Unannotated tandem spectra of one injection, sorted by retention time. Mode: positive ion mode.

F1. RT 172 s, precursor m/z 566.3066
566.307 ; intensité 17 | 548.295 ; intensité 3 | 534.278 ; intensité 4 | 277.166 ; intensité 3 | 258.094 ; intensité 3 | 249.169 ; intensité 2 | 185.054 ; intensité 9 | 184.050 ; intensité 100 | 137.029 ; intensité 3 | 124.969 ; intensité 4 | 105.076 ; intensité 4 | 104.073 ; intensité 30 | 86.060 ; intensité 4

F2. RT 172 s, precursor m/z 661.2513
661.252 ; intensité 26 | 629.227 ; intensité 3 | 622.242 ; intensité 6 | 621.242 ; intensité 23 | 620.242 ; intensité 56 | 619.240 ; intensité 100 | 589.216 ; intensité 3 | 588.218 ; intensité 5 | 587.212 ; intensité 10 | 561.216 ; intensité 4 | 560.220 ; intensité 12 | 559.217 ; intensité 27 | 556.192 ; intensité 3 | 472.171 ; intensité 2

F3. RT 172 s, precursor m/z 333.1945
187.088 ; intensité 3 | 163.048 ; intensité 17 | 161.104 ; intensité 3 | 159.091 ; intensité 3 | 137.068 ; intensité 7 | 135.051 ; intensité 41 | 133.070 ; intensité 5 | 131.057 ; intensité 3 | 127.080 ; intensité 8 | 119.052 ; intensité 2 | 117.038 ; intensité 5 | 110.071 ; intensité 5 | 109.068 ; intensité 100 | 109.030 ; intensité 2 | 107.052 ; intensité 10 | 105.036 ; intensité 6 | 91.019 ; intensité 7 | 83.047 ; intensité 3

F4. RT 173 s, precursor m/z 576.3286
576.331 ; intensité 6 | 558.320 ; intensité 2 | 518.259 ; intensité 4 | 517.255 ; intensité 10 | 393.257 ; intensité 12 | 319.213 ; intensité 4 | 185.053 ; intensité 3 | 184.050 ; intensité 100 | 139.003 ; intensité 3 | 124.968 ; intensité 3 | 104.075 ; intensité 5 | 86.059 ; intensité 3

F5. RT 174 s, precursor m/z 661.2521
661.251 ; intensité 21 | 659.241 ; intensité 3 | 622.241 ; intensité 7 | 621.238 ; intensité 23 | 620.242 ; intensité 49 | 619.240 ; intensité 100 | 589.209 ; intensité 3 | 588.219 ; intensité 5 | 587.210 ; intensité 11 | 561.222 ; intensité 6 | 560.221 ; intensité 12 | 559.217 ; intensité 26

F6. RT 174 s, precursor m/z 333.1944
179.079 ; intensité 3 | 163.050 ; intensité 18 | 149.030 ; intensité 3 | 137.066 ; intensité 8 | 136.055 ; intensité 2 | 135.051 ; intensité 48 | 133.073 ; intensité 4 | 127.081 ; intensité 8 | 119.053 ; intensité 4 | 117.038 ; intensité 5 | 110.071 ; intensité 12 | 109.068 ; intensité 100 | 107.052 ; intensité 14 | 105.036 ; intensité 3 | 95.013 ; intensité 4 | 91.019 ; intensité 2 | 85.064 ; intensité 4 | 83.048 ; intensité 4

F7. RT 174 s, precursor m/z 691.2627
691.264 ; intensité 100 | 674.256 ; intensité 5 | 673.252 ; intensité 10 | 662.249 ; intensité 5 | 661.244 ; intensité 12 | 660.243 ; intensité 19 | 659.232 ; intensité 7 | 615.248 ; intensité 3 | 614.237 ; intensité 4 | 602.231 ; intensité 3 | 601.223 ; intensité 7 | 600.222 ; intensité 6 | 555.189 ; intensité 3 | 527.188 ; intensité 3 | 514.176 ; intensité 6 | 513.171 ; intensité 7 | 356.181 ; intensité 4 | 355.176 ; intensité 4

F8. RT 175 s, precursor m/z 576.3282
576.327 ; intensité 21 | 558.301 ; intensité 4 | 518.258 ; intensité 4 | 517.254 ; intensité 7 | 412.169 ; intensité 5 | 411.661 ; intensité 4 | 394.265 ; intensité 6 | 393.253 ; intensité 8 | 185.053 ; intensité 6 | 184.050 ; intensité 100 | 170.050 ; intensité 4 | 139.003 ; intensité 12 | 128.006 ; intensité 7 | 127.001 ; intensité 8 | 124.969 ; intensité 7 | 124.052 ; intensité 4 | 104.073 ; intensité 23 | 86.059 ; intensité 5

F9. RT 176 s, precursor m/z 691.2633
691.264 ; intensité 100 | 674.254 ; intensité 5 | 673.254 ; intensité 15 | 662.249 ; intensité 7 | 661.247 ; intensité 16 | 660.242 ; intensité 13 | 659.234 ; intensité 10 | 632.241 ; intensité 3 | 614.235 ; intensité 4 | 602.223 ; intensité 3 | 601.228 ; intensité 6 | 600.219 ; intensité 8 | 527.190 ; intensité 3 | 514.174 ; intensité 5 | 513.175 ; intensité 9 | 355.176 ; intensité 6 | 184.049 ; intensité 3 | 149.067 ; intensité 5

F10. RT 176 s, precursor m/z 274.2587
274.259 ; intensité 100 | 257.250 ; intensité 5 | 256.244 ; intensité 19 | 230.233 ; intensité 3 | 218.088 ; intensité 4 | 203.066 ; intensité 4 | 191.063 ; intensité 4 | 185.071 ; intensité 3 | 159.050 ; intensité 5 | 155.056 ; intensité 3 | 139.045 ; intensité 5 | 123.048 ; intensité 4 | 117.036 ; intensité 4 | 111.011 ; intensité 3 | 106.053 ; intensité 12 | 105.035 ; intensité 4 | 102.058 ; intensité 4 | 88.041 ; intensité 6

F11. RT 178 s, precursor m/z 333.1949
163.049 ; intensité 26 | 161.068 ; intensité 9 | 151.086 ; intensité 6 | 137.067 ; intensité 7 | 136.053 ; intensité 4 | 135.051 ; intensité 45 | 133.073 ; intensité 10 | 131.056 ; intensité 5 | 127.081 ; intensité 5 | 119.028 ; intensité 4 | 117.036 ; intensité 5 | 110.070 ; intensité 10 | 109.068 ; intensité 100 | 107.051 ; intensité 31 | 95.013 ; intensité 6 | 91.018 ; intensité 4 | 83.048 ; intensité 5 | 81.031 ; intensité 5

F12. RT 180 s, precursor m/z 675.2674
675.268 ; intensité 100 | 672.326 ; intensité 2 | 659.258 ; intensité 5 | 658.258 ; intensité 12 | 657.257 ; intensité 17 | 646.246 ; intensité 7 | 645.250 ; intensité 19 | 644.247 ; intensité 29 | 643.240 ; intensité 15 | 617.219 ; intensité 2 | 616.224 ; intensité 2 | 558.193 ; intensité 3 | 557.198 ; intensité 4 | 556.193 ; intensité 2 | 511.190 ; intensité 2 | 498.179 ; intensité 3 | 497.180 ; intensité 4 | 184.052 ; intensité 2

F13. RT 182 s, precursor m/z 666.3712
509.266 ; intensité 10 | 335.169 ; intensité 10 | 325.227 ; intensité 29 | 307.210 ; intensité 10 | 234.174 ; intensité 19 | 233.171 ; intensité 100 | 216.164 ; intensité 13 | 215.159 ; intensité 61 | 205.173 ; intensité 12 | 163.034 ; intensité 18 | 159.090 ; intensité 10 | 149.103 ; intensité 23 | 145.022 ; intensité 15 | 137.101 ; intensité 10 | 135.087 ; intensité 28 | 133.070 ; intensité 12 | 127.008 ; intensité 11 | 121.070 ; intensité 15

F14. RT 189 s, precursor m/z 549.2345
323.210 ; intensité 38 | 305.196 ; intensité 13 | 233.169 ; intensité 14 | 232.159 ; intensité 20 | 231.155 ; intensité 100 | 215.159 ; intensité 11 | 214.148 ; intensité 15 | 213.143 ; intensité 61 | 203.157 ; intensité 16 | 190.979 ; intensité 13 | 189.141 ; intensité 10 | 147.089 ; intensité 26 | 145.073 ; intensité 15 | 135.088 ; intensité 17 | 133.072 ; intensité 38 | 131.056 ; intensité 15 | 121.070 ; intensité 20 | 105.036 ; intensité 10

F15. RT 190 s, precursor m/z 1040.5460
494.313 ; intensité 3 | 493.309 ; intensité 23 | 492.304 ; intensité 100 | 184.050 ; intensité 10 | 104.073 ; intensité 6

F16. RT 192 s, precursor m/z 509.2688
509.268 ; intensité 100 | 185.053 ; intensité 5 | 184.050 ; intensité 50 | 149.106 ; intensité 1 | 127.002 ; intensité 1 | 124.969 ; intensité 3 | 86.059 ; intensité 1

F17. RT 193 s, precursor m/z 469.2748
285.230 ; intensité 6 | 258.092 ; intensité 3 | 236.129 ; intensité 20 | 185.054 ; intensité 4 | 184.050 ; intensité 100 | 144.073 ; intensité 5 | 135.089 ; intensité 4 | 133.073 ; intensité 3 | 124.970 ; intensité 10 | 104.073 ; intensité 21 | 91.019 ; intensité 2 | 86.059 ; intensité 11

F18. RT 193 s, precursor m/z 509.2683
509.267 ; intensité 10 | 506.326 ; intensité 4 | 185.053 ; intensité 9 | 184.050 ; intensité 100 | 124.970 ; intensité 11 | 104.072 ; intensité 13 | 86.058 ; intensité 5

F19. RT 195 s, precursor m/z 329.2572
249.170 ; intensité 6 | 217.175 ; intensité 8 | 203.160 ; intensité 5 | 175.088 ; intensité 8 | 161.108 ; intensité 8 | 161.072 ; intensité 6 | 147.088 ; intensité 10 | 138.035 ; intensité 7 | 137.031 ; intensité 100 | 135.086 ; intensité 8 | 133.072 ; intensité 12 | 121.072 ; intensité 9 | 111.012 ; intensité 7 | 109.069 ; intensité 9 | 109.032 ; intensité 6 | 95.050 ; intensité 14 | 93.033 ; intensité 6 | 81.032 ; intensité 12

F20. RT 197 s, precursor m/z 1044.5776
569.345 ; intensité 5 | 568.339 ; intensité 12 | 544.343 ; intensité 3 | 521.340 ; intensité 12 | 520.336 ; intensité 30 | 496.324 ; intensité 5 | 495.322 ; intensité 29 | 494.320 ; intensité 100 | 492.306 ; intensité 3 | 476.311 ; intensité 3 | 385.262 ; intensité 5 | 185.052 ; intensité 3 | 184.050 ; intensité 54 | 104.073 ; intensité 5

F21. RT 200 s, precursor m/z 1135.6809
1135.675 ; intensité 2 | 622.246 ; intensité 3 | 572.358 ; intensité 2 | 571.358 ; intensité 10 | 570.352 ; intensité 37 | 569.339 ; intensité 24 | 568.338 ; intensité 82 | 552.339 ; intensité 2 | 550.321 ; intensité 4 | 521.339 ; intensité 4 | 520.333 ; intensité 4 | 508.347 ; intensité 2 | 387.282 ; intensité 2 | 185.053 ; intensité 8 | 184.050 ; intensité 100 | 104.073 ; intensité 16

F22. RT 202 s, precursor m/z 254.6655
223.130 ; intensité 8 | 216.061 ; intensité 28 | 197.052 ; intensité 8 | 185.014 ; intensité 31 | 170.050 ; intensité 23 | 169.040 ; intensité 8 | 157.074 ; intensité 9 | 141.020 ; intensité 40 | 139.003 ; intensité 21 | 137.067 ; intensité 18 | 133.072 ; intensité 9 | 129.018 ; intensité 24 | 128.999 ; intensité 8 | 128.010 ; intensité 79 | 127.001 ; intensité 100 | 109.972 ; intensité 11 | 107.051 ; intensité 9 | 96.034 ; intensité 9

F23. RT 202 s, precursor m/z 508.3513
508.355 ; intensité 18 | 329.255 ; intensité 8 | 312.248 ; intensité 20 | 311.245 ; intensité 83 | 238.205 ; intensité 22 | 237.203 ; intensité 100 | 220.192 ; intensité 10 | 219.190 ; intensité 51 | 184.050 ; intensité 23 | 149.105 ; intensité 13 | 137.104 ; intensité 9 | 135.087 ; intensité 27 | 128.009 ; intensité 21 | 127.002 ; intensité 10 | 123.086 ; intensité 12 | 121.069 ; intensité 14 | 109.068 ; intensité 12 | 81.031 ; intensité 9

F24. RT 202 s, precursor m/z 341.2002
281.177 ; intensité 8 | 225.107 ; intensité 5 | 199.127 ; intensité 5 | 197.109 ; intensité 8 | 181.078 ; intensité 5 | 171.091 ; intensité 11 | 160.058 ; intensité 9 | 159.055 ; intensité 100 | 157.076 ; intensité 9 | 156.065 ; intensité 6 | 145.072 ; intensité 5 | 143.057 ; intensité 11 | 142.049 ; intensité 6 | 131.055 ; intensité 33 | 119.054 ; intensité 7 | 116.031 ; intensité 5 | 105.036 ; intensité 9 | 91.018 ; intensité 6

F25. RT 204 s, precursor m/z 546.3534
546.353 ; intensité 13 | 528.341 ; intensité 4 | 258.095 ; intensité 3 | 185.052 ; intensité 6 | 184.050 ; intensité 100 | 124.968 ; intensité 9 | 104.073 ; intensité 23 | 86.059 ; intensité 5

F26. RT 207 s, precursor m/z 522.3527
522.352 ; intensité 11 | 504.344 ; intensité 4 | 339.278 ; intensité 4 | 258.094 ; intensité 2 | 185.053 ; intensité 6 | 184.050 ; intensité 100 | 124.969 ; intensité 8 | 104.073 ; intensité 25 | 86.059 ; intensité 5

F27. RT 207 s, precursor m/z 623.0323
623.032 ; intensité 100 | 558.014 ; intensité 32 | 541.007 ; intensité 15 | 540.003 ; intensité 96 | 478.981 ; intensité 5 | 477.985 ; intensité 39 | 475.989 ; intensité 18 | 457.979 ; intensité 8 | 455.982 ; intensité 17 | 415.965 ; intensité 10 | 413.970 ; intensité 13 | 395.958 ; intensité 5 | 393.963 ; intensité 22 | 351.948 ; intensité 10 | 331.941 ; intensité 10 | 311.936 ; intensité 5 | 291.923 ; intensité 5 | 289.929 ; intensité 8

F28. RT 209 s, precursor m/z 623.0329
623.032 ; intensité 100 | 607.255 ; intensité 14 | 593.239 ; intensité 6 | 575.228 ; intensité 15 | 565.248 ; intensité 5 | 558.015 ; intensité 30 | 541.006 ; intensité 11 | 540.003 ; intensité 86 | 477.983 ; intensité 35 | 475.990 ; intensité 19 | 457.977 ; intensité 9 | 455.981 ; intensité 19 | 415.966 ; intensité 13 | 413.970 ; intensité 15 | 393.962 ; intensité 22 | 351.952 ; intensité 8 | 331.943 ; intensité 10 | 290.914 ; intensité 6

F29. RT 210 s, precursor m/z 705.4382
673.288 ; intensité 18 | 616.245 ; intensité 27 | 615.245 ; intensité 62 | 611.226 ; intensité 18 | 584.217 ; intensité 50 | 583.218 ; intensité 100 | 555.222 ; intensité 28 | 347.210 ; intensité 25 | 297.110 ; intensité 17 | 287.186 ; intensité 19 | 279.098 ; intensité 18 | 269.174 ; intensité 20 | 253.115 ; intensité 36 | 215.123 ; intensité 19 | 184.050 ; intensité 82 | 159.054 ; intensité 20 | 149.068 ; intensité 73 | 109.067 ; intensité 34

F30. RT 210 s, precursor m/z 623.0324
623.032 ; intensité 100 | 558.015 ; intensité 30 | 541.006 ; intensité 11 | 540.004 ; intensité 94 | 477.985 ; intensité 35 | 476.992 ; intensité 4 | 475.989 ; intensité 19 | 457.979 ; intensité 7 | 455.982 ; intensité 13 | 415.964 ; intensité 14 | 413.969 ; intensité 12 | 393.962 ; intensité 21 | 351.950 ; intensité 9 | 333.939 ; intensité 4 | 331.942 ; intensité 10 | 291.924 ; intensité 5 | 290.913 ; intensité 5 | 289.929 ; intensité 7

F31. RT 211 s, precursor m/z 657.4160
235.130 ; intensité 17 | 225.106 ; intensité 20 | 223.129 ; intensité 17 | 215.124 ; intensité 64 | 209.111 ; intensité 18 | 195.094 ; intensité 20 | 183.094 ; intensité 19 | 173.072 ; intensité 20 | 171.091 ; intensité 18 | 161.070 ; intensité 18 | 159.053 ; intensité 19 | 149.068 ; intensité 100 | 147.052 ; intensité 24 | 145.072 ; intensité 17 | 137.066 ; intensité 19 | 133.071 ; intensité 18 | 121.071 ; intensité 18 | 109.068 ; intensité 94

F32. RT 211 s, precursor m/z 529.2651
303.239 ; intensité 6 | 286.232 ; intensité 21 | 285.227 ; intensité 100 | 247.208 ; intensité 4 | 229.197 ; intensité 10 | 212.190 ; intensité 18 | 211.185 ; intensité 75 | 193.171 ; intensité 3 | 190.976 ; intensité 6 | 137.105 ; intensité 6 | 127.008 ; intensité 5 | 123.086 ; intensité 7 | 111.083 ; intensité 5 | 109.067 ; intensité 8 | 97.066 ; intensité 4 | 95.050 ; intensité 11 | 81.031 ; intensité 5 | 71.045 ; intensité 3

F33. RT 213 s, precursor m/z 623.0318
623.032 ; intensité 96 | 558.016 ; intensité 34 | 541.006 ; intensité 13 | 540.004 ; intensité 100 | 478.986 ; intensité 5 | 477.985 ; intensité 34 | 475.988 ; intensité 20 | 457.979 ; intensité 7 | 455.981 ; intensité 18 | 415.965 ; intensité 13 | 413.970 ; intensité 12 | 395.956 ; intensité 6 | 393.962 ; intensité 22 | 352.934 ; intensité 5 | 351.949 ; intensité 8 | 331.942 ; intensité 11 | 329.947 ; intensité 5 | 289.931 ; intensité 7

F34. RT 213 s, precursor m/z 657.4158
623.262 ; intensité 21 | 293.175 ; intensité 24 | 281.175 ; intensité 26 | 255.160 ; intensité 17 | 225.107 ; intensité 19 | 215.124 ; intensité 40 | 207.096 ; intensité 24 | 197.109 ; intensité 39 | 184.050 ; intensité 23 | 179.083 ; intensité 21 | 171.091 ; intensité 27 | 157.075 ; intensité 20 | 149.069 ; intensité 100 | 147.053 ; intensité 34 | 145.074 ; intensité 28 | 121.068 ; intensité 18 | 119.054 ; intensité 21 | 109.068 ; intensité 79

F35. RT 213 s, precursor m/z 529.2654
303.239 ; intensité 4 | 286.232 ; intensité 18 | 285.228 ; intensité 100 | 247.209 ; intensité 6 | 230.201 ; intensité 3 | 229.196 ; intensité 7 | 212.189 ; intensité 9 | 211.184 ; intensité 60 | 193.172 ; intensité 4 | 190.979 ; intensité 6 | 151.120 ; intensité 3 | 137.102 ; intensité 4 | 123.085 ; intensité 4 | 111.084 ; intensité 3 | 109.068 ; intensité 11 | 95.051 ; intensité 8 | 85.064 ; intensité 6 | 83.047 ; intensité 3

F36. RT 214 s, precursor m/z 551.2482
551.244 ; intensité 5 | 535.236 ; intensité 2 | 453.277 ; intensité 3 | 367.236 ; intensité 4 | 341.033 ; intensité 6 | 327.215 ; intensité 3 | 326.226 ; intensité 11 | 325.224 ; intensité 100 | 285.231 ; intensité 7 | 248.981 ; intensité 9 | 230.973 ; intensité 4 | 207.040 ; intensité 2 | 187.016 ; intensité 3 | 184.049 ; intensité 10 | 148.992 ; intensité 9 | 123.082 ; intensité 3 | 121.068 ; intensité 3 | 81.031 ; intensité 2

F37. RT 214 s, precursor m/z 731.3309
731.334 ; intensité 19 | 699.299 ; intensité 12 | 668.283 ; intensité 23 | 667.279 ; intensité 45 | 637.258 ; intensité 12 | 636.254 ; intensité 42 | 635.250 ; intensité 100 | 607.254 ; intensité 21 | 603.224 ; intensité 18 | 581.267 ; intensité 24 | 580.267 ; intensité 80 | 579.258 ; intensité 21 | 575.224 ; intensité 16 | 565.244 ; intensité 12 | 549.237 ; intensité 10 | 548.239 ; intensité 19 | 295.130 ; intensité 15 | 184.050 ; intensité 50

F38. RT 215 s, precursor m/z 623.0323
623.031 ; intensité 100 | 591.224 ; intensité 5 | 558.013 ; intensité 30 | 547.230 ; intensité 10 | 541.004 ; intensité 10 | 540.004 ; intensité 98 | 535.229 ; intensité 5 | 477.984 ; intensité 33 | 475.989 ; intensité 20 | 457.977 ; intensité 6 | 455.980 ; intensité 14 | 415.962 ; intensité 9 | 413.969 ; intensité 12 | 395.959 ; intensité 5 | 393.963 ; intensité 18 | 351.948 ; intensité 9 | 331.943 ; intensité 8 | 289.927 ; intensité 8

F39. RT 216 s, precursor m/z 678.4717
541.388 ; intensité 11 | 343.118 ; intensité 8 | 257.156 ; intensité 4 | 197.110 ; intensité 4 | 195.093 ; intensité 5 | 185.053 ; intensité 7 | 184.050 ; intensité 100 | 159.089 ; intensité 5 | 159.052 ; intensité 5 | 157.073 ; intensité 6 | 150.071 ; intensité 4 | 149.069 ; intensité 13 | 147.090 ; intensité 5 | 147.052 ; intensité 5 | 145.072 ; intensité 5 | 143.057 ; intensité 5 | 109.068 ; intensité 12 | 105.035 ; intensité 4

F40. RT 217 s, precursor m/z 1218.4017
628.210 ; intensité 8 | 627.209 ; intensité 15 | 611.199 ; intensité 14 | 610.201 ; intensité 27 | 609.197 ; intensité 53 | 593.187 ; intensité 7 | 592.190 ; intensité 21 | 591.188 ; intensité 33 | 568.190 ; intensité 6 | 567.187 ; intensité 14 | 565.203 ; intensité 7 | 552.180 ; intensité 7 | 551.177 ; intensité 27 | 550.177 ; intensité 53 | 549.175 ; intensité 100 | 534.176 ; intensité 10 | 533.179 ; intensité 20 | 532.172 ; intensité 25

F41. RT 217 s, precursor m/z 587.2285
587.229 ; intensité 100 | 569.234 ; intensité 5 | 558.014 ; intensité 4 | 544.248 ; intensité 5 | 543.232 ; intensité 17 | 528.210 ; intensité 6 | 527.203 ; intensité 11 | 512.214 ; intensité 7 | 511.210 ; intensité 21 | 510.223 ; intensité 11 | 500.221 ; intensité 5 | 484.218 ; intensité 15 | 483.216 ; intensité 26 | 482.206 ; intensité 8 | 481.194 ; intensité 5 | 455.218 ; intensité 7 | 263.146 ; intensité 4 | 177.103 ; intensité 11

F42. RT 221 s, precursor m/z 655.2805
655.278 ; intensité 67 | 653.260 ; intensité 36 | 652.483 ; intensité 33 | 625.266 ; intensité 29 | 624.253 ; intensité 36 | 623.249 ; intensité 60 | 613.265 ; intensité 79 | 607.252 ; intensité 36 | 596.259 ; intensité 32 | 595.252 ; intensité 100 | 592.227 ; intensité 26 | 585.266 ; intensité 28 | 565.276 ; intensité 25 | 563.228 ; intensité 29 | 547.229 ; intensité 25 | 529.219 ; intensité 31 | 472.353 ; intensité 30 | 149.068 ; intensité 30

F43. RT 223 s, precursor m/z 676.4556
619.244 ; intensité 8 | 618.242 ; intensité 41 | 617.239 ; intensité 100 | 616.248 ; intensité 43 | 615.245 ; intensité 74 | 601.228 ; intensité 3 | 600.225 ; intensité 3 | 597.262 ; intensité 4 | 596.256 ; intensité 20 | 595.256 ; intensité 60 | 555.224 ; intensité 2 | 514.177 ; intensité 4 | 513.175 ; intensité 5 | 351.238 ; intensité 2 | 184.050 ; intensité 26 | 163.085 ; intensité 3 | 109.067 ; intensité 2

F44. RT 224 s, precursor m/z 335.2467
335.246 ; intensité 16 | 303.219 ; intensité 2 | 165.102 ; intensité 2 | 152.087 ; intensité 11 | 151.084 ; intensité 100 | 147.089 ; intensité 2 | 137.066 ; intensité 2 | 135.051 ; intensité 5 | 123.048 ; intensité 4 | 122.042 ; intensité 5 | 109.068 ; intensité 2 | 109.032 ; intensité 7 | 95.050 ; intensité 2 | 81.032 ; intensité 2

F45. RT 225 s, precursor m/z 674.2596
672.276 ; intensité 29 | 671.273 ; intensité 47 | 631.270 ; intensité 16 | 630.263 ; intensité 47 | 629.262 ; intensité 92 | 628.254 ; intensité 22 | 627.282 ; intensité 6 | 617.247 ; intensité 26 | 616.249 ; intensité 51 | 615.245 ; intensité 100 | 600.222 ; intensité 6 | 596.258 ; intensité 10 | 595.256 ; intensité 17 | 585.268 ; intensité 7 | 555.226 ; intensité 7 | 514.175 ; intensité 7 | 513.176 ; intensité 11 | 184.050 ; intensité 26

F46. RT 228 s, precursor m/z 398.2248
398.225 ; intensité 43 | 369.186 ; intensité 5 | 314.127 ; intensité 5 | 296.114 ; intensité 11 | 269.086 ; intensité 7 | 268.080 ; intensité 31 | 267.072 ; intensité 17 | 266.064 ; intensité 21 | 252.048 ; intensité 11 | 250.070 ; intensité 6 | 241.088 ; intensité 8 | 240.084 ; intensité 57 | 239.078 ; intensité 5 | 224.052 ; intensité 5 | 184.049 ; intensité 8 | 149.999 ; intensité 8 | 148.996 ; intensité 100 | 138.062 ; intensité 5

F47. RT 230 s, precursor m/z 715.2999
715.301 ; intensité 100 | 699.306 ; intensité 37 | 685.290 ; intensité 54 | 683.269 ; intensité 31 | 657.290 ; intensité 23 | 656.287 ; intensité 23 | 625.264 ; intensité 49 | 613.300 ; intensité 22 | 599.284 ; intensité 24 | 598.273 ; intensité 54 | 597.269 ; intensité 86 | 596.265 ; intensité 35 | 582.244 ; intensité 30 | 581.241 ; intensité 49 | 556.267 ; intensité 27 | 555.261 ; intensité 24 | 537.247 ; intensité 28 | 184.050 ; intensité 22

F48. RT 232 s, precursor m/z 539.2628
539.259 ; intensité 100 | 510.227 ; intensité 7 | 503.244 ; intensité 5 | 495.276 ; intensité 7 | 451.213 ; intensité 15 | 416.246 ; intensité 6 | 311.246 ; intensité 7 | 282.265 ; intensité 9 | 267.108 ; intensité 5 | 226.924 ; intensité 6 | 194.009 ; intensité 5 | 133.052 ; intensité 6

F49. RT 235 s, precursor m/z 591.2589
591.259 ; intensité 100 | 589.244 ; intensité 10 | 565.278 ; intensité 2 | 564.235 ; intensité 2 | 534.255 ; intensité 11 | 533.252 ; intensité 39 | 532.242 ; intensité 10 | 531.235 ; intensité 12 | 505.220 ; intensité 4 | 492.247 ; intensité 2 | 488.249 ; intensité 3 | 487.244 ; intensité 7 | 474.235 ; intensité 2 | 473.228 ; intensité 3 | 461.227 ; intensité 4 | 460.219 ; intensité 4 | 459.214 ; intensité 2 | 447.212 ; intensité 2

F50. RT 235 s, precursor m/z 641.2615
641.261 ; intensité 100 | 639.280 ; intensité 35 | 583.249 ; intensité 11 | 582.246 ; intensité 27 | 581.240 ; intensité 13 | 579.256 ; intensité 14 | 554.253 ; intensité 12 | 553.274 ; intensité 26 | 552.270 ; intensité 67 | 551.262 ; intensité 17 | 537.247 ; intensité 15 | 524.233 ; intensité 12 | 523.232 ; intensité 22 | 509.211 ; intensité 11 | 496.239 ; intensité 21 | 495.235 ; intensité 47 | 494.226 ; intensité 12 | 479.238 ; intensité 12

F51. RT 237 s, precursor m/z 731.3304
731.331 ; intensité 24 | 700.307 ; intensité 10 | 699.305 ; intensité 18 | 671.305 ; intensité 2 | 667.277 ; intensité 4 | 657.294 ; intensité 4 | 656.285 ; intensité 3 | 641.267 ; intensité 2 | 640.282 ; intensité 3 | 625.265 ; intensité 2 | 613.299 ; intensité 4 | 612.291 ; intensité 4 | 598.277 ; intensité 5 | 597.270 ; intensité 6 | 185.053 ; intensité 5 | 184.050 ; intensité 100

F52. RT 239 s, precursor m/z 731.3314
731.332 ; intensité 15 | 701.308 ; intensité 3 | 700.308 ; intensité 11 | 699.305 ; intensité 26 | 671.309 ; intensité 3 | 667.276 ; intensité 4 | 657.293 ; intensité 7 | 656.285 ; intensité 5 | 639.277 ; intensité 3 | 613.300 ; intensité 4 | 612.293 ; intensité 4 | 598.275 ; intensité 5 | 597.270 ; intensité 8 | 589.425 ; intensité 4 | 581.272 ; intensité 2 | 509.253 ; intensité 2 | 185.053 ; intensité 5 | 184.050 ; intensité 100

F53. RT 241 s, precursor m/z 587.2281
587.228 ; intensité 100 | 585.269 ; intensité 13 | 553.240 ; intensité 4 | 544.240 ; intensité 5 | 543.238 ; intensité 12 | 533.253 ; intensité 39 | 527.203 ; intensité 11 | 512.212 ; intensité 9 | 511.207 ; intensité 20 | 505.220 ; intensité 5 | 500.217 ; intensité 4 | 484.219 ; intensité 8 | 483.211 ; intensité 16 | 482.206 ; intensité 5 | 481.202 ; intensité 3 | 460.221 ; intensité 4 | 456.221 ; intensité 3 | 455.219 ; intensité 8

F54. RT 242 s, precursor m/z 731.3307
731.333 ; intensité 12 | 700.307 ; intensité 5 | 699.306 ; intensité 14 | 657.290 ; intensité 5 | 656.284 ; intensité 4 | 613.301 ; intensité 5 | 612.293 ; intensité 3 | 598.276 ; intensité 5 | 597.269 ; intensité 6 | 554.253 ; intensité 3 | 185.053 ; intensité 6 | 184.050 ; intensité 100

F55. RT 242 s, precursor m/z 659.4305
626.268 ; intensité 30 | 625.267 ; intensité 69 | 614.305 ; intensité 50 | 613.302 ; intensité 100 | 599.280 ; intensité 16 | 598.275 ; intensité 55 | 597.271 ; intensité 76 | 582.278 ; intensité 25 | 581.275 ; intensité 51 | 553.278 ; intensité 31 | 539.258 ; intensité 19 | 538.253 ; intensité 49 | 537.247 ; intensité 75 | 521.252 ; intensité 18 | 511.264 ; intensité 37 | 510.258 ; intensité 28 | 509.251 ; intensité 16 | 494.260 ; intensité 20

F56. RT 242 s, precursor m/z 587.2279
587.229 ; intensité 100 | 544.241 ; intensité 5 | 543.238 ; intensité 17 | 528.209 ; intensité 6 | 527.203 ; intensité 12 | 512.211 ; intensité 7 | 511.210 ; intensité 17 | 501.220 ; intensité 3 | 500.216 ; intensité 4 | 499.207 ; intensité 3 | 496.183 ; intensité 2 | 485.230 ; intensité 2 | 484.218 ; intensité 10 | 483.213 ; intensité 17 | 482.205 ; intensité 7 | 481.195 ; intensité 3 | 456.221 ; intensité 5 | 455.217 ; intensité 10

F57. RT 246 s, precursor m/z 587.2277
587.227 ; intensité 100 | 544.240 ; intensité 5 | 543.236 ; intensité 17 | 528.208 ; intensité 6 | 527.204 ; intensité 15 | 513.221 ; intensité 4 | 512.213 ; intensité 7 | 511.208 ; intensité 17 | 500.216 ; intensité 5 | 499.209 ; intensité 5 | 484.217 ; intensité 15 | 483.212 ; intensité 15 | 482.204 ; intensité 7 | 456.222 ; intensité 7 | 455.217 ; intensité 10 | 159.088 ; intensité 4 | 143.056 ; intensité 4 | 119.053 ; intensité 5

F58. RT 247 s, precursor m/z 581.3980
581.397 ; intensité 65 | 489.332 ; intensité 90 | 487.316 ; intensité 52 | 352.230 ; intensité 49 | 235.130 ; intensité 50 | 221.132 ; intensité 76 | 221.115 ; intensité 68 | 209.111 ; intensité 71 | 207.096 ; intensité 62 | 203.122 ; intensité 56 | 197.110 ; intensité 51 | 183.094 ; intensité 61 | 171.091 ; intensité 67 | 165.065 ; intensité 100 | 157.074 ; intensité 83 | 145.073 ; intensité 52 | 143.056 ; intensité 55 | 119.053 ; intensité 61

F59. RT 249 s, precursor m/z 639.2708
639.271 ; intensité 100 | 621.271 ; intensité 8 | 607.282 ; intensité 5 | 606.284 ; intensité 5 | 593.277 ; intensité 5 | 581.263 ; intensité 4 | 580.256 ; intensité 10 | 579.294 ; intensité 9 | 579.243 ; intensité 20 | 567.293 ; intensité 5 | 566.286 ; intensité 15 | 565.278 ; intensité 4 | 553.271 ; intensité 3 | 552.270 ; intensité 10 | 551.263 ; intensité 14 | 519.236 ; intensité 5 | 451.209 ; intensité 3 | 437.226 ; intensité 3

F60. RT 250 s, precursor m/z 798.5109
798.505 ; intensité 6 | 796.492 ; intensité 16 | 739.425 ; intensité 2 | 738.423 ; intensité 8 | 737.417 ; intensité 15 | 615.430 ; intensité 4 | 614.427 ; intensité 22 | 613.424 ; intensité 45 | 592.443 ; intensité 3 | 591.438 ; intensité 7 | 307.213 ; intensité 3 | 185.053 ; intensité 7 | 184.050 ; intensité 100 | 164.967 ; intensité 3 | 146.954 ; intensité 26 | 124.969 ; intensité 3 | 86.060 ; intensité 4

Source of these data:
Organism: Pseudo-nitzschia multistriata
MS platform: impact HD
Preparation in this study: Cells dried and extracted with methanol; supernatants extracted by C18 solid phase extraction and eluted with methanol. UPLC Kinetex C18 column, Bruker Maxis Impact Q-TOF, ESI positive mode.
Material: cells (endometabolome)
Title: Pseudo-nitzschia multistriata
MassIVE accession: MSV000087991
